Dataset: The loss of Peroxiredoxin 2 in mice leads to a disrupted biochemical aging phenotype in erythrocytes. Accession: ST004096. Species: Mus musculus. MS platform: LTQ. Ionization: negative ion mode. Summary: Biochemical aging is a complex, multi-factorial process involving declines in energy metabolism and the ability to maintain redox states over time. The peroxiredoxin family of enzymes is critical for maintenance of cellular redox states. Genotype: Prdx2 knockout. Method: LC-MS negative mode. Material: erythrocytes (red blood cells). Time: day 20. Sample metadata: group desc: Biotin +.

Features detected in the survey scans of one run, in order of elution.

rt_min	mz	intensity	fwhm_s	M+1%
5.65	470.1	6.7e3	2	-
5.65	322.6	5.5e3	5	-
5.65	494.7	5.2e3	3	-
5.65	732.4	4.9e3	5	-
5.65	882.0	1.4e4	13	-
5.65	507.4	1.3e4	2	-
5.65	840.0	1.1e4	4	-
5.65	520.5	1.0e4	4	-
5.65	564.5	8.9e3	2	-
5.65	709.7	8.5e3	4	-
5.65	617.5	7.7e3	3	-
5.65	880.4	6.5e3	6	-
5.65	304.3	6.5e3	3	-
5.65	802.0	5.7e3	2	-
5.66	502.4	1.0e4	3	-
5.66	679.9	9.8e3	8	-
5.66	367.1	9.0e3	3	-
5.66	195.2	8.7e3	13	-
5.66	260.1	7.5e3	7	-
5.66	537.4	6.8e3	5	-
5.66	596.4	6.5e3	7	-
5.66	443.5	5.3e3	3	-
5.66	712.4	5.3e3	2	-
5.67	222.2	1.2e4	4	-
5.67	327.3	1.1e4	22	-
5.67	419.4	1.0e4	5	-
5.67	694.4	8.4e3	2	-
5.67	371.4	7.8e3	4	-
5.67	396.5	7.8e3	4	-
5.67	374.2	7.7e3	2	-
5.67	606.4	7.4e3	4	-
5.67	627.5	7.1e3	2	-
5.67	852.4	6.6e3	7	-
5.67	608.5	4.3e3	4	-
5.67	218.2	3.6e3	3	-
5.67	275.2	3.3e3	4	-
5.67	348.6	9.3e3	3	-
5.67	527.4	7.9e3	1	-
5.67	176.1	7.5e3	3	-
5.67	681.6	7.2e3	6	-
5.67	711.5	4.7e3	5	-
5.67	823.3	4.5e3	3	-
5.68	828.3	1.4e4	5	-
5.68	775.7	1.0e4	8	-
5.68	907.7	9.8e3	6	-
5.68	513.7	9.6e3	3	-
5.68	652.7	8.4e3	2	-
5.68	695.3	7.6e3	2	-
5.68	323.1	6.4e3	3	-
5.68	368.6	4.6e3	12	-
5.68	508.9	3.5e3	4	-
5.68	487.5	3.2e3	3	-
5.69	548.3	1.4e4	2	-
5.69	863.4	9.4e3	7	-
5.69	794.5	9.4e3	4	-
5.69	357.3	8.9e3	5	-
5.69	425.4	7.8e3	4	-
5.69	142.3	7.5e3	3	-
5.69	722.7	7.5e3	2	-
5.69	523.6	5.9e3	3	-
5.69	675.6	3.6e3	5	-
5.69	379.3	1.5e4	2	-
5.69	618.7	1.1e4	6	-
5.69	369.4	1.0e4	4	-
5.69	666.6	8.0e3	2	-
5.69	263.3	7.7e3	2	-
5.69	192.3	6.5e3	5	-
5.69	684.1	5.0e3	4	-
5.69	689.4	4.8e3	3	-
5.69	685.6	3.5e3	4	-
5.69	899.3	3.4e3	4	-
5.70	106.0	1.6e4	4	-
5.70	352.8	1.1e4	5	-
5.70	619.7	7.1e3	5	-
5.70	394.4	6.7e3	4	-
5.70	904.0	6.4e3	4	-
5.70	389.2	5.3e3	4	-
5.70	640.5	3.7e3	3	-
5.71	330.2	1.3e4	4	-
5.71	857.3	1.2e4	2	-
5.71	707.5	8.9e3	6	-
5.71	749.3	8.1e3	5	-
5.71	234.2	7.7e3	4	-
5.71	130.2	7.6e3	12	-
5.71	721.5	7.3e3	4	-
5.71	807.3	6.6e3	10	-
5.71	374.4	6.3e3	4	-
5.71	188.2	6.0e3	13	-
5.71	852.2	5.1e3	3	-
5.71	545.4	4.9e3	4	-
5.71	578.3	3.6e3	2	-
5.71	402.3	1.5e4	2	-
5.71	461.4	9.9e3	8	-
5.71	242.2	9.5e3	11	-
5.71	853.7	9.1e3	6	-
5.71	855.2	8.8e3	5	-
5.71	628.4	8.6e3	8	-
5.71	217.1	7.4e3	3	-
5.71	849.3	6.7e3	2	-
5.71	623.7	3.5e3	4	-
5.72	441.3	9.3e3	2	-
5.72	397.8	7.6e3	2	-
5.72	483.3	5.8e3	4	-
5.72	235.3	5.0e3	8	-
5.72	582.4	4.1e3	4	-
5.72	777.6	3.5e3	6	-
5.72	361.3	3.1e3	4	-
5.73	762.8	1.6e4	4	-
5.73	326.9	1.3e4	3	-
5.73	680.7	1.3e4	4	-
5.73	869.1	1.2e4	13	-
5.73	356.4	7.2e3	4	-
5.73	223.2	6.1e3	6	-
5.73	465.4	5.8e3	4	-
5.73	606.8	5.4e3	5	60
5.73	865.9	5.2e3	2	-
5.73	687.8	4.2e3	4	-
5.73	538.4	3.6e3	6	-
5.73	919.2	3.3e3	2	-
5.73	894.2	9.6e3	7	-
5.73	180.1	9.0e3	10	-
5.73	439.3	7.9e3	4	-
5.73	842.7	7.6e3	2	-
5.73	817.4	7.3e3	4	-
5.73	400.5	7.1e3	3	-
5.73	502.5	6.1e3	6	-
5.73	480.4	6.0e3	4	-
5.73	362.7	5.8e3	2	-
5.73	534.7	4.8e3	3	-
5.73	788.4	4.7e3	2	-
5.73	382.5	3.8e3	3	-
5.73	535.8	3.1e3	4	-
5.74	878.5	1.0e4	11	-
5.74	125.1	8.0e3	20	-
5.74	338.8	7.2e3	7	-
5.74	344.2	5.5e3	3	-
5.74	766.7	3.9e3	4	-
5.75	694.0	1.2e4	3	-
5.75	908.1	1.1e4	6	75
5.75	258.5	9.2e3	5	-
5.75	910.0	8.0e3	5	-
5.75	511.3	7.1e3	5	-
5.75	413.3	6.7e3	12	-
5.75	722.5	6.7e3	4	-
5.75	302.4	5.5e3	4	-
5.75	321.3	5.2e3	2	-
5.75	451.5	5.1e3	2	-
5.75	801.2	5.0e3	3	-
5.75	393.9	5.0e3	2	-
5.75	204.1	4.9e3	4	-
5.75	508.0	4.3e3	3	-
5.75	324.4	3.9e3	4	-
5.75	452.4	1.5e4	2	48
5.75	436.6	1.5e4	2	-
5.75	688.6	9.2e3	6	-
5.75	315.3	8.8e3	7	-
5.75	691.2	8.7e3	4	-
5.75	866.4	8.0e3	3	-
5.75	787.5	6.8e3	8	-
5.75	516.8	5.9e3	4	-
5.75	426.6	5.8e3	4	-
5.75	264.2	5.3e3	6	-
5.75	681.9	5.2e3	4	-
5.75	411.4	4.9e3	3	-
5.75	697.4	4.2e3	3	-
5.76	678.9	1.2e4	14	-
5.76	593.9	1.1e4	2	-
5.76	393.0	1.1e4	2	-
5.76	748.8	1.0e4	2	-
5.76	764.2	1.0e4	8	-
5.76	418.5	8.9e3	10	-
5.76	667.6	8.5e3	7	-
5.76	505.5	7.6e3	7	-
5.76	773.6	7.4e3	10	-
5.76	595.4	7.3e3	8	-
5.76	431.4	5.9e3	5	-
5.76	852.3	5.4e3	2	-
5.76	902.7	5.4e3	5	-
5.76	879.4	5.3e3	3	-
5.76	371.4	4.6e3	2	-
5.76	626.2	4.6e3	4	-
5.76	589.5	4.2e3	6	-
5.76	499.1	3.8e3	4	-
5.76	458.5	3.7e3	3	-
5.77	774.8	1.3e4	5	-
5.77	209.1	1.3e4	3	-
5.77	843.3	9.4e3	7	-
5.77	778.6	9.0e3	5	-
5.77	881.6	8.4e3	3	-
5.77	352.4	7.4e3	7	-
5.77	723.4	7.3e3	6	-
5.77	733.5	7.1e3	9	-
5.77	732.7	6.1e3	11	-
5.77	564.6	4.0e3	8	-
5.77	236.2	1.3e4	4	-
5.77	422.5	7.1e3	8	-
5.77	358.4	6.0e3	10	-
5.77	892.0	5.2e3	3	-
5.77	370.5	5.0e3	10	-
5.78	506.3	1.5e4	13	-
